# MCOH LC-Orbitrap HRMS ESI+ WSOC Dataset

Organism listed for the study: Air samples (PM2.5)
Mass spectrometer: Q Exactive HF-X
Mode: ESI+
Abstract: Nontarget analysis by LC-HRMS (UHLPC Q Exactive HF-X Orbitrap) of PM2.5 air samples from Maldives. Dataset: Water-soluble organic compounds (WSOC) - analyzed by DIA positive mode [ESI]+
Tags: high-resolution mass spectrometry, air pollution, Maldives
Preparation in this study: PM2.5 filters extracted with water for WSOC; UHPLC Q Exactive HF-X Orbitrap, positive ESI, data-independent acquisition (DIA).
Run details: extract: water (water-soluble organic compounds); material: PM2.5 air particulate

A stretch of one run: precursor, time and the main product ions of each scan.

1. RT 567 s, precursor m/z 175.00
```
51.0233: 29
53.0389: 33
55.0545: 66
56.0497: 67
57.0337: 29
63.9287: 21
65.0387: 39
67.0543: 38
69.0699: 20
71.0492: 20
77.0409: 22
79.0590: 55
81.0772: 89
83.0930: 72
89.0446: 22
91.0594: 54
93.0741: 38
95.0534: 40
95.0898: 31
97.0681: 36
98.0997: 37
98.9787: 20
100.1155: 25
105.0711: 27
107.0867: 33
109.0648: 27
110.0838: 23
116.1070: 23
118.0862: 22
123.0804: 22
132.0807: 30
138.1277: 100
138.9927: 24
153.1385: 66
160.0757: 22
165.1386: 34
```

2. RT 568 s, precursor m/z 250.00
```
53.0389: 14
55.0182: 6
55.0545: 17
56.0498: 8
59.0606: 100
65.0387: 18
67.0544: 9
69.9924: 26
70.0288: 12
71.0492: 6
71.0604: 8
77.0409: 9
79.0590: 15
81.0772: 9
83.0930: 7
85.0715: 19
89.0446: 6
91.0594: 24
93.0741: 11
95.0534: 18
97.0681: 7
99.0474: 8
105.0459: 9
105.0711: 7
107.0867: 7
109.0648: 8
113.0345: 34
115.0542: 15
121.0648: 7
123.0804: 6
128.0620: 8
138.1278: 23
182.0560: 15
196.1696: 21
200.0665: 20
244.0927: 29
```

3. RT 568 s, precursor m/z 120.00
```
50.0155: 10
51.0233: 9
53.0025: 11
53.0389: 10
55.0181: 10
55.0545: 23
56.0497: 5
57.0701: 100
58.0654: 26
58.0735: 5
59.0732: 19
60.0446: 54
63.0231: 5
63.9288: 5
65.0387: 13
67.0543: 18
69.0699: 5
71.0492: 7
74.0964: 25
79.0590: 23
80.0543: 6
81.0772: 11
91.0594: 27
93.0742: 5
95.0534: 9
95.0646: 5
96.0487: 7
96.0725: 9
97.0793: 13
100.0790: 6
105.0460: 6
106.0663: 8
109.0760: 5
110.0600: 10
111.0915: 5
118.0863: 17
```

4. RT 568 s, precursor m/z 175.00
```
51.0233: 33
53.0389: 35
55.0545: 76
56.0498: 70
57.0338: 39
62.9292: 29
63.9287: 20
65.0387: 44
67.0543: 35
71.0492: 21
71.0604: 24
73.0760: 22
79.0590: 54
81.0772: 100
83.0930: 80
89.0446: 19
91.0594: 50
93.0741: 34
95.0534: 38
95.0898: 28
97.0681: 32
98.0998: 42
98.9787: 21
100.1155: 29
105.0711: 27
107.0868: 31
109.0648: 24
110.0838: 26
116.1070: 28
118.0862: 27
132.0807: 27
138.1277: 84
138.9927: 45
153.1386: 79
160.0756: 22
165.1386: 53
```

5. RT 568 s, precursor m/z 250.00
```
53.0389: 13
55.0545: 13
56.0498: 7
59.0606: 100
65.0387: 16
67.0543: 8
69.9924: 25
70.0288: 12
71.0492: 6
71.0604: 9
77.0409: 8
79.0590: 14
81.0772: 9
83.0930: 7
85.0715: 16
89.0657: 6
91.0594: 25
93.0741: 10
95.0534: 17
95.0898: 7
97.0681: 7
99.0474: 8
105.0460: 8
105.0711: 7
107.0867: 7
109.0648: 8
113.0345: 31
115.0542: 14
121.0648: 7
123.0804: 7
128.0620: 7
138.1277: 20
182.0560: 15
196.1695: 18
200.0664: 20
244.0927: 28
```

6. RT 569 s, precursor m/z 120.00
```
50.0155: 11
51.0233: 11
53.0025: 10
53.0389: 10
55.0181: 8
55.0545: 22
56.0497: 6
57.0701: 100
58.0654: 29
58.0735: 4
59.0732: 22
60.0446: 47
63.0231: 5
65.0387: 12
67.0543: 14
71.0492: 6
74.0964: 27
79.0590: 21
80.0543: 6
81.0772: 10
91.0594: 22
92.0547: 5
93.0741: 4
94.0694: 4
95.0534: 8
95.0898: 4
96.0487: 7
96.0725: 9
97.0793: 12
100.0791: 5
105.0459: 6
105.0711: 4
106.0663: 8
109.0760: 5
110.0600: 9
118.0862: 15
```

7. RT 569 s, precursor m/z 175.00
```
51.0233: 28
53.0389: 35
55.0545: 67
56.0497: 55
57.0337: 38
62.9292: 18
63.9287: 18
65.0387: 36
67.0543: 34
71.0492: 18
71.0604: 19
77.0409: 22
79.0590: 55
81.0772: 100
83.0930: 68
91.0593: 47
93.0741: 33
95.0534: 36
95.0898: 27
97.0681: 34
98.0997: 37
98.9787: 17
100.1154: 26
105.0459: 17
105.0710: 25
107.0867: 32
109.0648: 25
110.0838: 23
116.1069: 28
118.0862: 21
123.0804: 19
132.0807: 22
138.1276: 65
138.9926: 21
153.1385: 66
165.1385: 50
```

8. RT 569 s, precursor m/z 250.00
```
51.0233: 5
53.0389: 11
55.0545: 13
56.0498: 6
59.0606: 100
65.0387: 15
67.0543: 7
69.9924: 22
70.0288: 11
71.0491: 6
71.0604: 10
77.0409: 8
79.0590: 12
81.0772: 8
83.0930: 7
85.0715: 15
89.0657: 7
91.0594: 20
93.0741: 8
95.0534: 16
97.0680: 6
99.0474: 7
105.0459: 7
105.0710: 6
107.0867: 7
109.0648: 8
113.0345: 28
115.0542: 11
121.0648: 6
123.0804: 6
128.0620: 6
138.1277: 18
182.0559: 12
196.1694: 15
200.0663: 16
244.0926: 24
```

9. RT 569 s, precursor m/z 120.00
```
50.0155: 10
51.0233: 11
53.0025: 10
53.0389: 10
55.0181: 9
55.0545: 26
56.0497: 5
57.0338: 5
57.0701: 100
58.0654: 26
58.0735: 5
59.0732: 21
60.0446: 56
63.0231: 5
65.0387: 14
67.0543: 18
71.0492: 7
74.0964: 29
79.0590: 22
80.0543: 6
81.0772: 12
91.0594: 25
92.0547: 5
94.0693: 5
95.0534: 10
95.0647: 5
96.0487: 8
96.0725: 9
97.0793: 11
100.0791: 7
105.0460: 6
105.0710: 6
106.0663: 9
110.0600: 10
111.0917: 5
118.0862: 16
```

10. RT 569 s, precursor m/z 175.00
```
51.0233: 26
53.0389: 34
55.0545: 62
56.0498: 46
57.0337: 38
62.9292: 18
63.9287: 19
65.0387: 37
67.0543: 33
71.0492: 18
71.0604: 23
77.0409: 18
79.0590: 55
81.0772: 100
83.0930: 76
89.0446: 17
91.0594: 46
93.0741: 29
95.0534: 39
95.0898: 25
97.0681: 29
98.0997: 39
100.1154: 29
105.0711: 23
107.0867: 33
109.0648: 21
110.0838: 28
111.0916: 17
116.1069: 29
118.0862: 21
122.0838: 18
132.0808: 20
138.1277: 63
138.9927: 32
153.1386: 63
165.1386: 72
```

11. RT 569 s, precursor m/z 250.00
```
53.0389: 12
55.0545: 13
59.0606: 100
65.0387: 16
67.0543: 8
69.9924: 24
70.0288: 11
71.0492: 7
71.0604: 11
77.0409: 9
79.0590: 14
81.0772: 9
83.0930: 8
85.0715: 14
89.0657: 6
91.0594: 24
93.0741: 9
95.0534: 20
97.0681: 7
99.0474: 12
105.0459: 9
105.0711: 8
107.0867: 8
109.0648: 8
113.0345: 32
115.0542: 14
119.0855: 6
121.0648: 7
123.0804: 6
128.0620: 7
135.0804: 6
138.1277: 17
182.0559: 15
196.1695: 14
200.0664: 21
244.0927: 30
```

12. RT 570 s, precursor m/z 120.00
```
50.0154: 8
51.0233: 9
53.0025: 9
53.0389: 10
55.0181: 8
55.0545: 22
56.0497: 5
57.0701: 100
58.0653: 27
58.0735: 4
59.0606: 4
59.0732: 22
60.0446: 47
63.0231: 5
65.0387: 13
67.0543: 13
69.0699: 4
71.0492: 6
74.0964: 26
79.0590: 21
80.0543: 6
81.0772: 9
91.0593: 24
93.0740: 4
95.0534: 8
96.0487: 7
96.0724: 9
97.0793: 12
100.0790: 7
105.0458: 6
105.0711: 6
106.0663: 8
109.0759: 4
110.0599: 9
111.0917: 5
118.0861: 15
```

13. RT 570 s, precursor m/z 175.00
```
51.0233: 31
53.0389: 39
55.0545: 73
56.0497: 48
57.0337: 46
62.9292: 37
63.9287: 23
65.0387: 41
67.0543: 33
71.0491: 19
71.0604: 31
73.0760: 21
77.0408: 21
79.0590: 56
80.0543: 19
81.0772: 100
83.0930: 75
91.0594: 50
93.0741: 36
95.0534: 48
95.0898: 26
97.0681: 31
98.0997: 47
100.1154: 28
105.0710: 29
107.0867: 38
109.0648: 27
110.0838: 36
116.1069: 29
118.0862: 27
122.0838: 22
123.0804: 18
138.1277: 57
138.9927: 27
153.1385: 83
165.1386: 92
```

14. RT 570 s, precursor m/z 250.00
```
53.0389: 14
55.0545: 13
56.0498: 6
59.0606: 100
65.0387: 17
67.0543: 7
69.9924: 25
70.0288: 12
71.0492: 8
71.0604: 12
77.0409: 9
79.0590: 14
81.0772: 8
83.0930: 8
85.0715: 13
91.0594: 23
93.0741: 10
95.0534: 21
95.0898: 6
97.0681: 7
99.0474: 14
105.0459: 9
105.0711: 8
107.0867: 8
109.0648: 9
113.0345: 30
115.0542: 14
119.0855: 6
121.0648: 7
123.0803: 7
128.0620: 7
138.1277: 14
182.0560: 15
196.1695: 12
200.0664: 20
244.0927: 29
```

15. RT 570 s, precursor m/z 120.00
```
50.0155: 7
51.0233: 9
53.0025: 9
53.0389: 9
55.0181: 7
55.0545: 22
56.0497: 5
57.0701: 100
58.0654: 31
58.0735: 5
59.0732: 22
60.0446: 51
62.9292: 4
63.9288: 4
65.0387: 14
67.0543: 14
71.0492: 7
74.0964: 26
79.0590: 24
80.0543: 5
81.0772: 10
91.0594: 24
92.0547: 5
93.0741: 4
95.0534: 10
96.0487: 8
96.0725: 10
97.0793: 11
100.0791: 8
105.0459: 7
105.0711: 5
106.0663: 8
109.0761: 5
110.0600: 11
111.0916: 5
118.0862: 17
```

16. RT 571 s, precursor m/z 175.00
```
51.0233: 33
53.0389: 38
55.0545: 67
56.0497: 45
57.0337: 45
63.9287: 20
65.0387: 48
67.0543: 37
71.0491: 23
71.0604: 32
77.0409: 23
79.0590: 64
80.0543: 20
81.0772: 99
83.0930: 73
91.0594: 54
93.0741: 42
95.0534: 56
95.0898: 29
97.0681: 33
98.0997: 41
98.9787: 21
100.1154: 24
105.0711: 32
107.0867: 41
109.0648: 27
110.0838: 36
111.0804: 22
116.1070: 23
118.0862: 25
122.0838: 26
132.0807: 21
138.1277: 57
138.9927: 26
153.1385: 81
165.1386: 100
```

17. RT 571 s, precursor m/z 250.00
```
53.0389: 11
55.0545: 11
59.0606: 100
65.0387: 15
67.0543: 7
69.9924: 21
70.0288: 11
71.0492: 6
71.0604: 12
76.0239: 5
77.0409: 7
79.0590: 12
81.0772: 8
83.0930: 7
85.0715: 10
91.0594: 21
93.0741: 8
95.0534: 20
95.0898: 6
97.0681: 6
99.0474: 15
105.0459: 7
105.0711: 8
107.0867: 6
109.0648: 8
113.0345: 28
115.0542: 13
121.0648: 6
123.0804: 6
128.0620: 7
138.1277: 11
151.0390: 6
182.0560: 13
196.1695: 9
200.0664: 16
244.0927: 26
```

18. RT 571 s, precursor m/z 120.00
```
50.0155: 11
51.0233: 11
53.0025: 8
53.0389: 10
55.0182: 8
55.0545: 25
56.0498: 5
57.0701: 100
58.0290: 5
58.0654: 32
58.0735: 5
59.0732: 23
60.0446: 51
62.9292: 5
65.0387: 15
67.0543: 16
70.0652: 5
71.0492: 7
74.0964: 25
79.0590: 23
80.0543: 6
81.0772: 11
91.0594: 29
92.0547: 5
95.0534: 9
96.0487: 8
96.0725: 9
97.0793: 12
100.0790: 7
105.0459: 6
105.0711: 6
106.0663: 9
109.0761: 6
110.0600: 10
111.0916: 5
118.0862: 19
```

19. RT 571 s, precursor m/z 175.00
```
51.0233: 34
53.0389: 36
55.0545: 66
56.0497: 43
57.0337: 46
62.9292: 29
63.9287: 20
65.0387: 44
67.0543: 38
71.0492: 21
71.0604: 35
77.0409: 24
79.0590: 60
81.0772: 86
83.0930: 68
91.0594: 57
93.0741: 39
95.0534: 62
95.0898: 28
97.0681: 33
98.0997: 34
98.9787: 24
100.1154: 23
105.0711: 32
107.0867: 38
109.0648: 27
109.1012: 20
110.0839: 37
116.1070: 20
118.0862: 28
122.0838: 28
132.0807: 21
138.1277: 50
138.9927: 33
153.1386: 86
165.1386: 100
```

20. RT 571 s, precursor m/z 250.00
```
53.0389: 12
55.0545: 12
59.0606: 100
65.0387: 15
67.0543: 7
69.9924: 25
70.0288: 11
71.0492: 7
71.0604: 13
77.0409: 9
79.0590: 13
81.0772: 8
83.0930: 7
85.0715: 12
91.0594: 23
93.0741: 8
95.0534: 24
95.0898: 6
97.0681: 7
99.0474: 15
103.0348: 6
105.0459: 8
105.0711: 8
107.0867: 8
109.0648: 8
113.0345: 31
115.0542: 14
121.0648: 6
123.0804: 7
128.0620: 7
138.1277: 11
151.0390: 6
182.0560: 14
196.1696: 9
200.0665: 20
244.0927: 30
```

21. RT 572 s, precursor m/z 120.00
```
50.0155: 15
51.0233: 13
53.0025: 11
53.0389: 11
55.0182: 9
55.0545: 27
56.0498: 6
57.0701: 100
58.0654: 40
59.0732: 28
60.0446: 62
62.9292: 6
63.0231: 6
63.9288: 5
65.0387: 18
67.0543: 17
69.0699: 5
71.0491: 7
74.0964: 29
79.0590: 27
80.0543: 6
81.0772: 12
91.0594: 28
93.0742: 6
94.0694: 6
95.0534: 12
96.0487: 8
96.0725: 10
97.0793: 12
100.0791: 8
105.0460: 8
105.0711: 7
106.0663: 12
110.0600: 12
111.0917: 6
118.0862: 24
```

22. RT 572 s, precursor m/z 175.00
```
51.0233: 32
53.0389: 35
55.0545: 62
56.0498: 40
57.0337: 36
62.9292: 40
63.9287: 21
65.0387: 42
67.0543: 36
69.0699: 21
71.0492: 23
71.0604: 35
73.0760: 20
79.0590: 59
81.0772: 77
83.0930: 64
91.0594: 56
93.0741: 38
95.0534: 61
95.0898: 27
97.0681: 32
98.0997: 30
100.1154: 22
105.0711: 31
107.0867: 39
109.0648: 29
109.1012: 20
110.0838: 37
111.0804: 21
118.0862: 28
122.0838: 27
138.1277: 46
138.9927: 52
140.9909: 22
153.1386: 85
165.1386: 100
```

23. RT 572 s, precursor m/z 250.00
```
51.0233: 6
53.0389: 12
55.0545: 12
59.0606: 100
65.0387: 16
67.0543: 8
69.9924: 26
70.0288: 13
71.0492: 7
71.0604: 14
77.0409: 8
79.0590: 13
81.0772: 9
83.0930: 7
85.0715: 10
89.0446: 6
89.0657: 6
91.0594: 25
93.0741: 10
95.0534: 24
95.0898: 6
97.0681: 6
99.0474: 16
105.0459: 7
105.0711: 8
107.0867: 8
109.0648: 8
113.0345: 32
115.0542: 15
121.0648: 7
128.0620: 7
138.1277: 9
182.0560: 14
196.1695: 8
200.0664: 20
244.0927: 31
```

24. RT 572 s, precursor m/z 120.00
```
50.0155: 13
51.0233: 17
53.0025: 13
53.0389: 14
55.0182: 10
55.0545: 34
56.0498: 8
57.0701: 100
58.0654: 41
59.0606: 7
59.0732: 31
60.0446: 77
62.9292: 7
63.0231: 8
65.0387: 19
67.0543: 22
69.0699: 7
71.0491: 10
74.0964: 28
79.0590: 35
80.0543: 8
81.0772: 17
91.0594: 35
92.0547: 7
95.0534: 11
96.0487: 11
96.0725: 12
97.0793: 13
100.0790: 11
105.0460: 10
105.0711: 9
106.0663: 11
109.0760: 7
110.0600: 15
111.0916: 7
118.0862: 23
```

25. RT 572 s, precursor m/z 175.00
```
51.0233: 36
53.0389: 45
55.0545: 64
56.0498: 38
57.0338: 31
62.9292: 36
63.9287: 26
65.0387: 49
67.0543: 37
71.0491: 22
71.0604: 40
73.0760: 24
77.0409: 22
79.0590: 56
80.0543: 24
81.0772: 71
83.0930: 56
91.0594: 60
93.0490: 22
93.0741: 36
95.0534: 63
95.0898: 30
97.0681: 30
98.0997: 22
105.0711: 34
107.0867: 40
109.0648: 33
110.0838: 36
118.0862: 28
122.0838: 25
138.1277: 41
138.9927: 58
140.9908: 27
153.1385: 87
163.0181: 21
165.1386: 100
```

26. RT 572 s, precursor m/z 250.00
```
53.0389: 13
55.0545: 11
59.0606: 100
65.0387: 15
67.0543: 8
69.9924: 25
70.0288: 11
71.0492: 6
71.0604: 13
77.0409: 10
79.0590: 13
81.0772: 9
83.0930: 7
85.0715: 10
89.0446: 6
91.0594: 25
93.0741: 9
95.0534: 20
95.0898: 6
99.0474: 15
105.0460: 8
105.0711: 7
107.0867: 8
109.0648: 7
113.0345: 31
115.0542: 13
121.0648: 6
123.0804: 6
128.0620: 7
135.0804: 6
138.1278: 8
151.0390: 6
182.0560: 14
196.1695: 7
200.0665: 19
244.0927: 28
```

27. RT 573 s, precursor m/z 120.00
```
50.0155: 13
51.0233: 13
53.0025: 11
53.0389: 16
55.0182: 9
55.0545: 34
56.0497: 9
57.0701: 100
58.0654: 43
59.0606: 6
59.0732: 35
60.0446: 76
62.9292: 7
65.0387: 22
67.0543: 22
69.0699: 7
70.0652: 7
71.0492: 10
74.0964: 28
79.0590: 34
80.0543: 8
81.0772: 17
91.0594: 36
93.0741: 7
95.0534: 13
96.0487: 12
96.0725: 12
97.0793: 13
100.0790: 8
105.0459: 9
105.0711: 7
106.0663: 12
109.0760: 9
110.0600: 16
111.0916: 7
118.0862: 26
```

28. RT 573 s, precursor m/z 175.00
```
51.0233: 29
53.0389: 36
55.0545: 58
56.0497: 34
57.0337: 27
62.9292: 31
65.0387: 44
67.0543: 39
71.0491: 23
71.0604: 39
72.0444: 22
77.0408: 23
79.0590: 51
80.0543: 23
81.0772: 63
83.0930: 54
91.0594: 58
93.0489: 20
93.0741: 40
95.0534: 59
95.0898: 30
97.0681: 31
98.0997: 21
98.9787: 22
105.0711: 33
107.0867: 38
109.0648: 30
110.0838: 37
118.0862: 29
119.0855: 20
122.0838: 22
123.0804: 21
138.1277: 38
138.9926: 34
153.1385: 85
165.1385: 100
```

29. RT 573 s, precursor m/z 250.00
```
53.0389: 13
55.0545: 12
59.0606: 100
65.0387: 16
67.0543: 7
69.9924: 24
70.0288: 11
71.0492: 7
71.0604: 14
76.0238: 6
77.0409: 11
79.0590: 15
81.0772: 9
83.0930: 7
85.0715: 9
89.0657: 6
91.0594: 25
93.0741: 9
95.0534: 21
95.0898: 6
99.0474: 16
103.0347: 6
105.0459: 8
105.0711: 7
107.0867: 8
109.0648: 9
113.0345: 31
115.0542: 14
123.0804: 7
128.0620: 7
138.1277: 8
149.0961: 6
182.0560: 15
196.1695: 7
200.0664: 20
244.0927: 30
```

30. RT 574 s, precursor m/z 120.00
```
50.0155: 14
51.0233: 16
53.0025: 11
53.0389: 18
55.0181: 11
55.0545: 39
56.0497: 10
57.0701: 100
58.0290: 7
58.0654: 47
59.0606: 7
59.0732: 36
60.0446: 80
62.9292: 7
65.0387: 22
67.0543: 25
71.0491: 10
74.0964: 26
79.0590: 35
80.0543: 9
81.0772: 17
91.0594: 36
92.0547: 7
94.0693: 8
95.0534: 16
96.0487: 12
96.0725: 13
97.0793: 12
100.0791: 10
105.0459: 8
105.0711: 9
106.0663: 12
109.0761: 8
110.0600: 17
111.0916: 8
118.0862: 29
```

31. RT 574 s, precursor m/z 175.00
```
51.0233: 30
53.0389: 38
55.0545: 67
56.0498: 39
57.0337: 27
62.9292: 41
63.9287: 26
65.0387: 49
67.0543: 48
71.0492: 27
71.0604: 45
77.0409: 27
79.0590: 64
80.0543: 24
81.0772: 71
83.0930: 61
91.0594: 73
93.0741: 46
95.0534: 65
95.0898: 36
97.0681: 36
98.9787: 26
105.0711: 44
107.0867: 47
109.0648: 38
109.1012: 25
110.0838: 35
118.0862: 33
122.0838: 23
123.0804: 25
138.1277: 47
138.9927: 33
147.0916: 23
153.1385: 87
160.0757: 23
165.1386: 100
```

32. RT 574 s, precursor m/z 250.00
```
53.0389: 11
55.0545: 11
59.0606: 100
65.0387: 16
67.0543: 7
69.9924: 25
70.0288: 11
71.0492: 7
71.0604: 15
77.0409: 9
79.0590: 14
81.0772: 9
83.0930: 9
85.0715: 9
91.0594: 24
93.0741: 10
95.0534: 22
97.0681: 7
99.0474: 16
103.0348: 7
105.0459: 8
105.0711: 8
107.0867: 9
109.0648: 9
113.0345: 33
115.0542: 14
121.0648: 7
123.0804: 6
128.0620: 8
138.1277: 7
149.0961: 7
153.1386: 8
182.0560: 16
196.1695: 6
200.0664: 21
244.0927: 31
```

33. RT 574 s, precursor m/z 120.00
```
50.0155: 17
51.0233: 18
53.0025: 13
53.0389: 21
55.0182: 12
55.0545: 44
56.0497: 14
57.0701: 93
58.0290: 8
58.0654: 56
59.0732: 44
60.0446: 100
63.0231: 8
63.9287: 10
65.0387: 25
67.0543: 29
69.0699: 9
71.0491: 12
74.0964: 25
79.0590: 43
80.0543: 8
81.0772: 23
91.0594: 46
92.0546: 9
95.0534: 18
96.0487: 13
96.0725: 14
97.0793: 13
100.0790: 11
105.0459: 12
105.0711: 11
106.0663: 14
109.0760: 9
110.0600: 20
111.0916: 9
118.0862: 30
```

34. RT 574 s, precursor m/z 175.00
```
51.0233: 43
53.0389: 48
55.0545: 77
56.0497: 44
57.0337: 28
62.9292: 44
65.0387: 56
67.0543: 53
71.0491: 28
71.0604: 54
72.0444: 28
77.0409: 30
79.0590: 68
80.0543: 26
81.0772: 74
83.0930: 64
91.0593: 77
93.0741: 58
95.0534: 70
95.0898: 50
97.0681: 36
98.9786: 27
105.0711: 46
107.0867: 48
109.0648: 37
109.1011: 29
110.0838: 40
118.0862: 32
119.0855: 29
123.0804: 31
138.1277: 38
138.9926: 56
153.1385: 99
160.0757: 27
163.0181: 27
165.1385: 100
```

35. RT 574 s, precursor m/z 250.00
```
53.0389: 11
55.0545: 11
59.0606: 100
65.0387: 14
67.0543: 6
69.9924: 21
70.0288: 9
71.0492: 6
71.0604: 15
76.0238: 6
77.0409: 8
79.0590: 12
81.0772: 8
83.0930: 8
85.0715: 8
89.0657: 6
91.0594: 22
93.0741: 9
95.0534: 18
95.0898: 6
99.0474: 11
103.0348: 6
105.0459: 7
105.0711: 7
107.0867: 7
109.0648: 7
113.0345: 27
115.0542: 12
121.0648: 6
123.0804: 6
128.0620: 6
149.0961: 6
153.1385: 6
182.0560: 12
200.0664: 17
244.0926: 25
```

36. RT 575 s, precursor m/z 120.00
```
50.0155: 19
51.0233: 18
53.0025: 14
53.0389: 23
55.0182: 9
55.0545: 49
56.0498: 17
57.0701: 100
58.0654: 62
59.0606: 10
59.0732: 47
60.0446: 100
62.9292: 13
63.0231: 13
63.9288: 9
65.0387: 25
67.0543: 31
71.0492: 12
74.0964: 27
79.0590: 46
80.0543: 10
81.0772: 23
91.0594: 47
92.0547: 10
95.0534: 19
96.0487: 13
96.0725: 15
97.0794: 15
100.0791: 11
105.0459: 12
105.0711: 11
106.0663: 17
109.0760: 10
110.0600: 21
111.0916: 11
118.0862: 39
```

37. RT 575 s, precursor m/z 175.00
```
51.0233: 43
53.0389: 52
55.0181: 28
55.0545: 83
56.0497: 44
57.0337: 28
63.9287: 34
65.0387: 66
67.0543: 61
71.0492: 32
71.0604: 56
77.0409: 33
79.0590: 72
80.0543: 31
81.0772: 64
83.0930: 70
91.0593: 86
93.0741: 60
95.0534: 68
95.0898: 61
97.0680: 41
98.9787: 28
105.0459: 27
105.0710: 48
107.0867: 52
109.0648: 41
109.0760: 28
109.1012: 30
110.0838: 33
118.0862: 39
119.0855: 33
123.0804: 36
138.1277: 41
138.9927: 49
153.1385: 100
165.1385: 83
```

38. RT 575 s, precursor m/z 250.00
```
53.0389: 12
55.0545: 11
59.0606: 100
65.0387: 16
67.0543: 7
69.9924: 26
70.0288: 13
71.0604: 16
76.0238: 6
77.0409: 10
79.0590: 14
81.0772: 10
83.0930: 8
85.0715: 8
89.0657: 7
91.0594: 25
93.0741: 10
95.0534: 20
95.0898: 6
97.0681: 6
99.0474: 12
103.0348: 7
105.0459: 8
105.0711: 8
107.0867: 8
109.0648: 8
113.0345: 31
115.0542: 14
121.0648: 7
123.0804: 7
128.0620: 7
149.0961: 6
153.1385: 7
182.0560: 16
200.0664: 23
244.0926: 33
```

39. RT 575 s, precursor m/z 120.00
```
50.0154: 15
51.0232: 16
53.0025: 13
53.0389: 18
55.0181: 11
55.0545: 46
56.0497: 11
57.0701: 76
58.0653: 54
59.0732: 41
60.0446: 100
62.9292: 9
63.0230: 11
65.0387: 28
67.0543: 37
71.0491: 12
74.0964: 20
79.0590: 43
80.0543: 10
81.0772: 24
83.0678: 9
91.0593: 47
92.0547: 9
93.0741: 10
95.0534: 18
96.0487: 15
96.0725: 15
97.0792: 12
100.0790: 13
105.0459: 12
105.0710: 12
106.0663: 16
109.0760: 10
110.0600: 22
111.0916: 11
118.0862: 32
```

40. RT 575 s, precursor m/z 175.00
```
51.0232: 47
53.0389: 47
55.0545: 79
56.0497: 47
57.0337: 28
62.9292: 33
63.9287: 30
65.0387: 63
67.0543: 72
71.0491: 32
71.0604: 58
77.0408: 32
79.0590: 77
81.0772: 76
83.0930: 69
89.0446: 29
91.0593: 100
93.0740: 63
95.0534: 70
95.0898: 86
97.0680: 43
98.9787: 32
105.0710: 57
107.0867: 54
109.0647: 50
109.0760: 28
109.1011: 32
110.0838: 36
118.0862: 40
119.0855: 51
123.0803: 53
138.1276: 35
138.9926: 45
153.1385: 97
160.0756: 28
165.1385: 88
```
